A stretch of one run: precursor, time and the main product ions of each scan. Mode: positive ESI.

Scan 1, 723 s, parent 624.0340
mass 351.963 rel 3 | mass 393.971 rel 4 | mass 413.978 rel 3 | mass 455.983 rel 3 | mass 475.995 rel 5 | mass 477.990 rel 6 | mass 540.006 rel 14 | mass 541.009 rel 3 | mass 558.016 rel 5 | mass 622.028 rel 100 | mass 624.032 rel 3

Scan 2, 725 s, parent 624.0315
mass 393.970 rel 4 | mass 413.972 rel 3 | mass 475.991 rel 3 | mass 477.989 rel 8 | mass 540.005 rel 16 | mass 558.018 rel 6 | mass 622.029 rel 100 | mass 624.031 rel 3

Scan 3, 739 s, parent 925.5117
mass 147.119 rel 9 | mass 176.229 rel 8 | mass 291.011 rel 8 | mass 309.014 rel 9 | mass 336.263 rel 9 | mass 337.272 rel 100 | mass 338.277 rel 27 | mass 339.284 rel 15 | mass 441.233 rel 9 | mass 617.911 rel 10 | mass 922.028 rel 18 | mass 923.016 rel 8 | mass 923.490 rel 8 | mass 925.504 rel 10

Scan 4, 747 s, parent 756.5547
mass 104.105 rel 3 | mass 121.078 rel 4 | mass 124.998 rel 5 | mass 146.979 rel 5 | mass 184.073 rel 100 | mass 185.080 rel 5 | mass 259.914 rel 3 | mass 443.749 rel 4 | mass 502.333 rel 4 | mass 522.176 rel 4 | mass 697.478 rel 5 | mass 756.556 rel 55

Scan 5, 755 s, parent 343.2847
mass 98.985 rel 8 | mass 108.086 rel 6 | mass 125.000 rel 19 | mass 126.000 rel 6 | mass 184.072 rel 100 | mass 185.077 rel 7 | mass 186.901 rel 5 | mass 240.229 rel 5 | mass 256.256 rel 5 | mass 264.268 rel 57 | mass 265.273 rel 6 | mass 293.021 rel 5 | mass 302.219 rel 5 | mass 341.403 rel 5

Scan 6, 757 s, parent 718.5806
mass 184.073 rel 100 | mass 256.260 rel 11 | mass 264.268 rel 15 | mass 265.256 rel 11 | mass 282.281 rel 19 | mass 283.284 rel 12 | mass 300.288 rel 25 | mass 318.303 rel 17 | mass 520.509 rel 17 | mass 538.521 rel 22 | mass 539.523 rel 27 | mass 543.505 rel 10 | mass 556.530 rel 25 | mass 557.527 rel 11

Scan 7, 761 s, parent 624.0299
mass 393.970 rel 4 | mass 413.981 rel 4 | mass 475.992 rel 3 | mass 477.992 rel 5 | mass 540.007 rel 14 | mass 558.015 rel 6 | mass 622.029 rel 100 | mass 624.033 rel 3

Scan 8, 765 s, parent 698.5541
mass 124.997 rel 11 | mass 143.997 rel 8 | mass 147.952 rel 10 | mass 184.073 rel 100 | mass 225.079 rel 8 | mass 230.157 rel 8 | mass 264.268 rel 9 | mass 265.268 rel 12 | mass 323.149 rel 7 | mass 395.427 rel 8 | mass 451.772 rel 8 | mass 479.904 rel 7 | mass 506.514 rel 7 | mass 615.119 rel 9

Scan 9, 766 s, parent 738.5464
mass 96.087 rel 5 | mass 184.073 rel 34 | mass 185.075 rel 7 | mass 356.195 rel 4 | mass 426.003 rel 4 | mass 458.783 rel 5 | mass 480.528 rel 5 | mass 484.334 rel 4 | mass 512.331 rel 5 | mass 564.467 rel 5 | mass 576.515 rel 5 | mass 597.481 rel 10 | mass 736.471 rel 4 | mass 738.549 rel 100

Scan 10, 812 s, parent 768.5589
mass 121.100 rel 6 | mass 133.106 rel 8 | mass 146.980 rel 7 | mass 184.073 rel 100 | mass 185.080 rel 8 | mass 342.303 rel 8 | mass 597.493 rel 6 | mass 623.519 rel 6 | mass 625.520 rel 23 | mass 626.527 rel 12 | mass 627.534 rel 29 | mass 628.535 rel 12 | mass 758.560 rel 7 | mass 766.570 rel 8

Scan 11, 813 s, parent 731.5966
mass 95.085 rel 4 | mass 133.099 rel 4 | mass 153.164 rel 5 | mass 161.134 rel 6 | mass 184.073 rel 100 | mass 185.073 rel 12 | mass 253.245 rel 4 | mass 338.280 rel 4 | mass 455.944 rel 4 | mass 589.520 rel 26 | mass 590.522 rel 9 | mass 591.539 rel 4 | mass 646.397 rel 4 | mass 728.516 rel 4

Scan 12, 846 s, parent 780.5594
mass 95.109 rel 10 | mass 146.981 rel 16 | mass 184.073 rel 100 | mass 388.285 rel 10 | mass 575.501 rel 9 | mass 576.522 rel 10 | mass 597.478 rel 26 | mass 598.495 rel 11 | mass 637.555 rel 11 | mass 641.554 rel 11 | mass 682.208 rel 10 | mass 721.475 rel 16 | mass 722.476 rel 11 | mass 723.495 rel 11

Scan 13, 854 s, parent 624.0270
mass 351.962 rel 4 | mass 393.971 rel 4 | mass 413.974 rel 6 | mass 455.990 rel 5 | mass 475.994 rel 5 | mass 477.993 rel 5 | mass 540.007 rel 13 | mass 558.022 rel 5 | mass 622.029 rel 100 | mass 624.030 rel 3

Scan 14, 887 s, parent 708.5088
mass 439.206 rel 18 | mass 495.259 rel 50 | mass 495.323 rel 9 | mass 496.268 rel 58 | mass 497.286 rel 19 | mass 551.327 rel 100 | mass 552.328 rel 36 | mass 553.327 rel 19 | mass 607.390 rel 97 | mass 608.389 rel 44 | mass 609.403 rel 21 | mass 663.446 rel 57 | mass 664.455 rel 39 | mass 665.436 rel 11

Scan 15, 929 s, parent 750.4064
mass 119.964 rel 11 | mass 184.980 rel 9 | mass 252.084 rel 10 | mass 378.953 rel 9 | mass 528.009 rel 9 | mass 547.867 rel 10 | mass 657.311 rel 9 | mass 673.937 rel 10 | mass 693.343 rel 10 | mass 709.382 rel 100 | mass 710.381 rel 35 | mass 711.384 rel 43 | mass 712.379 rel 13 | mass 743.509 rel 9

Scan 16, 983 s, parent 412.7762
mass 119.017 rel 12 | mass 124.995 rel 15 | mass 162.949 rel 12 | mass 163.013 rel 25 | mass 184.072 rel 13 | mass 224.101 rel 13 | mass 319.192 rel 100 | mass 320.204 rel 30 | mass 323.227 rel 13 | mass 337.203 rel 89 | mass 338.206 rel 17 | mass 339.185 rel 13 | mass 355.219 rel 15 | mass 359.246 rel 18

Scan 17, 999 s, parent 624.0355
mass 477.990 rel 6 | mass 540.006 rel 14 | mass 558.018 rel 4 | mass 622.029 rel 100 | mass 624.031 rel 3

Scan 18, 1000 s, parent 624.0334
mass 393.971 rel 5 | mass 475.993 rel 3 | mass 477.990 rel 7 | mass 540.005 rel 11 | mass 558.015 rel 4 | mass 622.029 rel 100 | mass 624.032 rel 3

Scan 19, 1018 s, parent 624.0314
mass 393.968 rel 3 | mass 475.992 rel 3 | mass 477.989 rel 4 | mass 540.004 rel 12 | mass 558.017 rel 4 | mass 622.029 rel 100 | mass 624.031 rel 3

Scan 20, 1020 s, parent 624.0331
mass 393.971 rel 3 | mass 475.991 rel 3 | mass 477.989 rel 5 | mass 540.005 rel 13 | mass 558.016 rel 5 | mass 622.029 rel 100

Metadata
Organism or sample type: Mus musculus
Instrument: maXis
Preparation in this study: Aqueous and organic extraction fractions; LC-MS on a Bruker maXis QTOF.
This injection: extract: aqueous
Study: Mouse dataset
